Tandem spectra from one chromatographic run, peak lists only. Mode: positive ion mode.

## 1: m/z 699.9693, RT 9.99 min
{"data": {"87.0454": 300,"89.0611": 999,"101.0614": 304,"102.0693": 77,"103.0405": 93,"103.0770": 76,"115.0772": 52,"117.0930": 88,"133.0882": 596,"144.0794": 65,"147.1042": 64,"166.0933": 60,"177.1155": 218,"188.1068": 75,"210.1203": 55,"221.1428": 70,"232.1338": 62,"283.1817": 55}}

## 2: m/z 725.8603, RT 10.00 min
{"data": {"85.1024": 166,"87.0453": 373,"89.0610": 999,"102.0691": 124,"114.0930": 100,"117.0928": 154,"124.0825": 107,"132.1041": 191,"133.0881": 656,"146.0954": 67,"155.1006": 66,"176.1314": 457,"177.1153": 413,"199.1287": 114,"220.1586": 272,"221.1424": 114,"264.1861": 198,"308.2122": 111}}

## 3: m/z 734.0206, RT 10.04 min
{"data": {"85.0666": 94,"87.0392": 84,"87.0459": 498,"89.0547": 156,"89.0616": 999,"101.0619": 174,"102.0697": 185,"103.0775": 106,"115.0779": 92,"117.0936": 240,"124.0834": 100,"129.0939": 111,"133.0764": 83,"133.0890": 655,"146.0972": 79,"147.1051": 82,"173.1215": 91,"177.1164": 249}}

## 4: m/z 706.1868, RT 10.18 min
{"data": {"85.1030": 99,"87.0459": 465,"89.0546": 163,"89.0616": 999,"90.0651": 83,"102.0697": 114,"103.0412": 232,"117.0936": 163,"124.0836": 70,"131.0734": 86,"132.1049": 103,"133.0767": 77,"133.0889": 575,"134.0925": 96,"176.1324": 284,"177.1164": 281,"220.1598": 212,"264.1876": 116}}

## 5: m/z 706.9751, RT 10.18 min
{"data": {"87.0454": 247,"89.0610": 999,"103.0405": 168,"117.0928": 82,"131.0724": 52,"133.0881": 628,"134.0915": 40,"144.0793": 142,"166.0929": 138,"176.1313": 65,"177.1153": 259,"188.1064": 125,"210.1201": 160,"220.1585": 53,"221.1426": 82,"283.1804": 122}}

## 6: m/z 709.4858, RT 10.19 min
{"data": {"87.0453": 301,"89.0610": 999,"90.0644": 98,"102.0691": 57,"121.0667": 135,"131.0724": 75,"133.0881": 632,"134.0915": 93,"147.0829": 106,"165.0939": 77,"177.1153": 180,"221.1426": 80,"233.1946": 194,"234.1978": 156,"277.2219": 252,"278.2253": 240,"322.2526": 48,"692.4789": 89}}

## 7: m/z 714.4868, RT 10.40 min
{"data": {"87.0455": 229,"89.0611": 999,"102.0692": 43,"117.0931": 74,"131.0725": 45,"133.0882": 643,"134.0917": 46,"144.0794": 165,"166.0932": 112,"177.1155": 255,"188.1068": 122,"210.1205": 45,"221.1429": 87,"232.1335": 60,"283.1809": 95}}

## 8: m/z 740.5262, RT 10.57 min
{"data": {"87.0453": 270,"89.0610": 999,"102.0691": 137,"117.0928": 95,"124.0826": 101,"131.0724": 59,"133.0881": 776,"146.0961": 41,"155.1017": 144,"175.0996": 44,"177.1153": 445,"199.1290": 50,"221.1425": 282,"233.1792": 41,"265.1698": 51,"309.1970": 45,"353.2241": 73,"499.3213": 48}}

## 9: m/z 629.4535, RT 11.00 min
{"data": {"87.0446": 49,"89.0603": 290,"103.0397": 999,"117.0919": 59,"133.0870": 173,"415.2595": 40,"416.2623": 54}}

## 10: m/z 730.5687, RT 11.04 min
{"data": {"87.0453": 188,"89.0610": 999,"99.0455": 102,"103.0404": 50,"115.0771": 41,"115.1134": 84,"117.0928": 137,"131.0720": 41,"133.0881": 686,"173.1566": 199,"177.1153": 165,"221.1427": 48,"503.3159": 270}}

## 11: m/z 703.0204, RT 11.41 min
{"data": {"87.0454": 110,"89.0611": 999,"117.0928": 54,"133.0882": 947,"134.0915": 70,"177.1155": 81,"191.1314": 72,"503.3168": 135}}

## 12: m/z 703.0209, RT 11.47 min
{"data": {"87.0454": 114,"89.0611": 999,"133.0882": 775,"134.0914": 48,"177.1154": 110,"503.3165": 150,"504.3204": 49}}

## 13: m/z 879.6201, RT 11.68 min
{"data": {"133.0868": 999,"134.0899": 150,"165.0901": 196,"167.1053": 189,"177.1133": 210,"226.9699": 104,"268.8908": 218,"307.1880": 92,"309.2053": 296,"316.9150": 98,"437.2074": 146,"449.2083": 90,"451.3072": 487,"452.3110": 107,"595.2671": 86,"679.4175": 86,"680.4244": 260,"831.3930": 380}}

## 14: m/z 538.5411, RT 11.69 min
{"data": {"111.0414": 194,"165.0883": 357,"166.0918": 149,"253.1407": 531,"254.1441": 392,"281.2952": 300,"282.2793": 752,"283.2822": 999,"299.3057": 288,"300.3088": 328,"395.2401": 328,"396.2433": 851,"538.5363": 108}}

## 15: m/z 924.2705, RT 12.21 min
{"data": {"149.0445": 133,"167.0552": 45,"223.0634": 123,"225.0428": 104,"268.9780": 128,"281.0518": 162,"285.0099": 378,"299.0617": 326,"341.0175": 176,"355.0697": 999,"359.0280": 431,"371.1011": 291,"415.0389": 46,"429.0889": 330,"445.1197": 81}}

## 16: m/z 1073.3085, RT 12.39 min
{"data": {"149.0451": 208,"225.0439": 134,"281.0536": 213,"285.0114": 476,"286.0129": 185,"299.0632": 450,"300.0640": 182,"341.0188": 161,"355.0713": 999,"356.0725": 523,"359.0295": 493,"360.0297": 245,"371.1030": 215,"429.0900": 245,"430.0931": 165,"563.5056": 591,"564.5125": 107,"779.4861": 124}}

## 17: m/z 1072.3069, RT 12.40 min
{"data": {"149.0446": 170,"167.0550": 46,"221.0841": 67,"223.0633": 92,"225.0429": 131,"239.0955": 50,"268.9793": 140,"281.0518": 167,"285.0103": 370,"299.0620": 392,"341.0185": 180,"344.9764": 59,"355.0700": 999,"359.0287": 450,"371.1011": 242,"429.0901": 287,"445.1212": 83,"563.5059": 110}}

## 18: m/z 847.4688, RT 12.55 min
{"data": {"89.0596": 40,"133.0860": 104,"198.9745": 772,"216.9852": 58,"501.2606": 50,"779.4811": 999}}

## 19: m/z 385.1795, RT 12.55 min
{"data": {"63.1537": 76,"124.7572": 73,"149.7766": 232,"385.1824": 999}}

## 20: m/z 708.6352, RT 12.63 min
{"data": {"85.1023": 73,"87.0453": 171,"89.0610": 999,"117.0928": 248,"131.0720": 46,"133.0881": 598,"177.1153": 160,"195.1265": 56,"221.1409": 43,"239.1529": 43,"327.2074": 138,"383.1493": 114,"439.2130": 331,"495.2754": 975,"551.3397": 543,"607.4037": 401,"663.4681": 297}}

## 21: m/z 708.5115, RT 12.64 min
{"data": {"87.0454": 127,"89.0610": 794,"117.0929": 156,"133.0882": 479,"177.1154": 137,"221.1428": 52,"239.1539": 45,"327.2080": 154,"383.1494": 94,"439.2130": 371,"495.2760": 999,"551.3399": 608,"607.4039": 516,"663.4678": 373,"708.5085": 599}}

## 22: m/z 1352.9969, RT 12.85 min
{"data": {"157.1225": 999,"175.1326": 77,"215.1649": 101,"340.0760": 59,"355.0695": 83,"559.5201": 562,"560.5227": 442,"780.4839": 81,"945.2922": 63,"987.0879": 69,"1134.1052": 68,"1232.8638": 78,"1297.8590": 75,"1352.9954": 371}}

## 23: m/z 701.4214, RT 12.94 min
{"data": {"105.0021": 62,"115.1135": 47,"125.0979": 107,"133.0257": 623,"143.1090": 56,"187.0738": 518,"275.0922": 52,"275.1284": 999,"417.2309": 609}}

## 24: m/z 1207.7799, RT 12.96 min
{"data": {"187.0706": 746,"189.0863": 446,"331.1862": 176,"351.1525": 173,"353.1678": 820,"355.1836": 332,"495.2674": 260,"497.2832": 557,"639.3825": 801,"781.4813": 899,"923.5799": 999,"1065.6775": 186}}

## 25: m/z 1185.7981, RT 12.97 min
{"data": {"187.0705": 392,"189.0861": 955,"309.2042": 48,"331.1853": 999,"451.3017": 77,"473.2840": 656,"593.4007": 72,"615.3817": 91}}

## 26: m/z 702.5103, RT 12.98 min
{"data": {"87.0453": 100,"89.0609": 999,"133.0880": 657,"177.1152": 147,"221.1424": 44,"503.3159": 279}}

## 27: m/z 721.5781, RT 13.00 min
{"data": {"347.2988": 55,"397.2203": 43,"397.2829": 999,"564.5187": 164,"721.5887": 445}}

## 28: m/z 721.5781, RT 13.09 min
{"data": {"347.2990": 50,"397.2199": 42,"397.2828": 999,"564.5187": 133}}

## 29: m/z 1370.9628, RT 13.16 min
{"data": {"383.1408": 70,"439.2036": 240,"495.2654": 917,"551.3278": 662,"607.3906": 650,"663.4526": 999,"708.5105": 179}}

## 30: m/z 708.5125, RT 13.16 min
{"data": {"383.1492": 88,"439.2127": 370,"495.2758": 999,"551.3398": 589,"607.4038": 489,"663.4672": 401}}

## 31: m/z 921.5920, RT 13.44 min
{"data": {"211.0943": 923,"353.1938": 999,"495.2933": 887,"637.3923": 670,"779.4908": 517}}

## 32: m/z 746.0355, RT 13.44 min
{"data": {"87.0459": 131,"89.0546": 167,"89.0616": 999,"99.0825": 79,"105.0028": 47,"115.0779": 112,"117.0936": 44,"131.0733": 41,"133.0762": 82,"133.0889": 633,"157.1261": 161,"177.1165": 150,"221.1442": 43,"371.2488": 54,"429.2958": 60,"547.3467": 245}}

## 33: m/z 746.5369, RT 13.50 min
{"data": {"87.0453": 123,"89.0610": 999,"99.0819": 54,"115.0771": 67,"133.0880": 656,"157.1248": 95,"177.1153": 140,"221.1425": 44,"547.3433": 230}}

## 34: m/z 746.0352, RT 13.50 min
{"data": {"87.0454": 156,"89.0611": 999,"97.0663": 50,"99.0820": 148,"115.0772": 181,"117.0930": 52,"131.0725": 41,"133.0882": 659,"157.1250": 318,"177.1156": 152,"215.1682": 45,"221.1427": 44,"353.2344": 44,"371.2475": 92,"429.2926": 106,"487.3337": 47,"547.3439": 244}}

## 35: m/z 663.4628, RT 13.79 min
{"data": {"89.0594": 37,"383.1418": 102,"439.2041": 256,"495.2663": 551,"551.3292": 247,"607.3921": 132,"663.4651": 999}}

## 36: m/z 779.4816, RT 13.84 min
{"data": {"95.0854": 57,"176.9926": 50,"198.9745": 999,"199.9780": 90,"216.9850": 68,"313.2752": 55,"325.2739": 56,"563.5038": 593,"591.5347": 231}}

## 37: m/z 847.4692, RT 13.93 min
{"data": {"198.9744": 827,"216.9851": 53,"449.2047": 43,"501.2589": 51,"523.2409": 43,"779.4800": 999}}

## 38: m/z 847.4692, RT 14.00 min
{"data": {"198.9746": 823,"216.9854": 66,"501.2597": 49,"523.2429": 46,"779.4817": 999}}

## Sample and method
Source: Escherichia coli
Mass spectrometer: Orbitrap ID-X
Extract: XAD resin
Method: Orbitrap ID-X LC-MS/MS
Medium: M20
Project: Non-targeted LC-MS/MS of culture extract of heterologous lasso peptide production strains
